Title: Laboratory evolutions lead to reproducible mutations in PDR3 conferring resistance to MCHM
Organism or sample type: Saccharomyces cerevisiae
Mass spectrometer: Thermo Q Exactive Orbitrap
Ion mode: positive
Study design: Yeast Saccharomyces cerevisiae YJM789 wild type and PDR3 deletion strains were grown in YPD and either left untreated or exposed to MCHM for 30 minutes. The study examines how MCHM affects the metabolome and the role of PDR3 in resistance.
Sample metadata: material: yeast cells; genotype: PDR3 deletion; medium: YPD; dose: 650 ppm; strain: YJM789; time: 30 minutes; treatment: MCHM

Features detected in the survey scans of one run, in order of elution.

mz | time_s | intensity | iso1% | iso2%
402.180 | 174 | 3.0e5 | - | -
90.006 | 174 | 2.8e5 | - | -
369.693 | 175 | 1.5e6 | 40 | -
146.087 | 175 | 1.3e6 | - | -
437.699 | 175 | 1.0e6 | 40 | -
447.725 | 175 | 1.0e6 | - | -
396.412 | 175 | 8.9e5 | - | -
451.712 | 175 | 6.3e5 | - | -
523.723 | 175 | 5.6e5 | 33 | -
291.167 | 175 | 4.3e5 | - | -
199.009 | 175 | 2.9e5 | - | -
234.132 | 175 | 2.9e5 | - | -
193.930 | 175 | 2.7e5 | - | -
666.832 | 176 | 2.7e6 | 88 | -
81.521 | 176 | 2.1e6 | - | -
266.628 | 176 | 1.7e6 | - | -
110.016 | 176 | 1.6e6 | - | -
462.863 | 176 | 1.4e6 | 56 | -
464.231 | 176 | 1.2e6 | 55 | -
365.672 | 176 | 1.2e6 | 38 | -
347.399 | 176 | 1.0e6 | 32 | -
458.704 | 176 | 8.0e5 | 41 | -
383.486 | 176 | 6.6e5 | - | -
256.159 | 176 | 5.0e5 | - | -
345.166 | 176 | 4.9e5 | - | -
378.162 | 176 | 3.4e5 | - | -
182.977 | 176 | 2.9e5 | - | -
521.745 | 176 | 2.7e5 | - | -
155.987 | 176 | 2.3e5 | - | -
122.964 | 176 | 1.7e5 | - | -
223.075 | 176 | 1.6e5 | - | -
175.090 | 176 | 2.3e6 | - | -
68.994 | 176 | 2.3e6 | - | -
589.795 | 176 | 2.0e6 | 71 | -
90.009 | 176 | 1.7e6 | - | -
88.510 | 176 | 1.3e6 | - | -
109.525 | 176 | 1.2e6 | - | -
97.515 | 176 | 9.5e5 | - | -
279.648 | 176 | 8.9e5 | - | -
512.247 | 176 | 8.7e5 | - | -
129.536 | 176 | 6.8e5 | - | -
335.157 | 176 | 6.6e5 | - | -
411.505 | 176 | 6.3e5 | - | -
205.018 | 176 | 5.7e5 | - | -
415.704 | 176 | 5.5e5 | - | -
349.172 | 176 | 5.1e5 | - | -
266.640 | 176 | 4.5e5 | - | -
431.189 | 176 | 4.5e5 | - | -
474.238 | 176 | 4.3e5 | - | -
308.881 | 176 | 3.7e5 | - | -
182.979 | 176 | 3.6e5 | - | -
154.984 | 176 | 2.7e5 | - | -
154.985 | 176 | 2.6e5 | - | -
327.142 | 177 | 2.1e6 | - | -
383.696 | 177 | 2.1e6 | 39 | -
404.670 | 177 | 1.3e6 | 36 | -
131.035 | 177 | 1.1e6 | - | -
308.159 | 177 | 7.1e5 | - | -
112.518 | 177 | 4.3e5 | - | -
214.779 | 177 | 4.0e5 | - | -
523.232 | 177 | 3.9e5 | - | -
683.821 | 177 | 3.8e5 | - | -
314.159 | 177 | 3.2e5 | - | -
355.983 | 177 | 1.9e5 | - | -
184.990 | 177 | 1.8e5 | - | -
204.087 | 177 | 1.7e5 | - | -
112.051 | 177 | 1.5e5 | - | -
558.750 | 178 | 2.3e6 | 64 | -
234.957 | 178 | 2.3e6 | - | -
718.825 | 178 | 1.9e6 | 82 | -
504.250 | 178 | 1.7e6 | 66 | -
99.014 | 178 | 1.6e6 | - | -
138.495 | 178 | 1.6e6 | - | -
329.164 | 178 | 1.4e6 | - | -
347.157 | 178 | 1.3e6 | - | -
378.188 | 178 | 1.3e6 | 42 | -
497.525 | 178 | 1.0e6 | 62 | -
234.948 | 178 | 9.6e5 | - | -
373.396 | 178 | 9.0e5 | - | -
91.505 | 178 | 8.8e5 | - | -
400.201 | 178 | 7.7e5 | - | -
275.974 | 178 | 5.3e5 | - | -
390.809 | 178 | 5.1e5 | - | -
429.720 | 178 | 4.8e5 | - | -
213.983 | 178 | 4.4e5 | - | -
295.643 | 178 | 3.9e5 | - | -
460.701 | 178 | 3.6e5 | - | -
316.156 | 178 | 3.5e5 | - | -
259.632 | 178 | 3.2e5 | - | -
153.011 | 178 | 2.4e5 | - | -
153.501 | 178 | 2.4e5 | - | -
145.050 | 178 | 2.4e5 | - | -
159.009 | 178 | 2.3e5 | - | -
181.993 | 178 | 1.8e5 | - | -
547.399 | 178 | 1.5e5 | - | -
495.580 | 179 | 1.4e6 | 58 | -
110.025 | 179 | 1.3e6 | - | -
365.180 | 179 | 1.3e6 | - | -
472.228 | 179 | 9.0e5 | 51 | -
514.742 | 179 | 6.4e5 | - | -
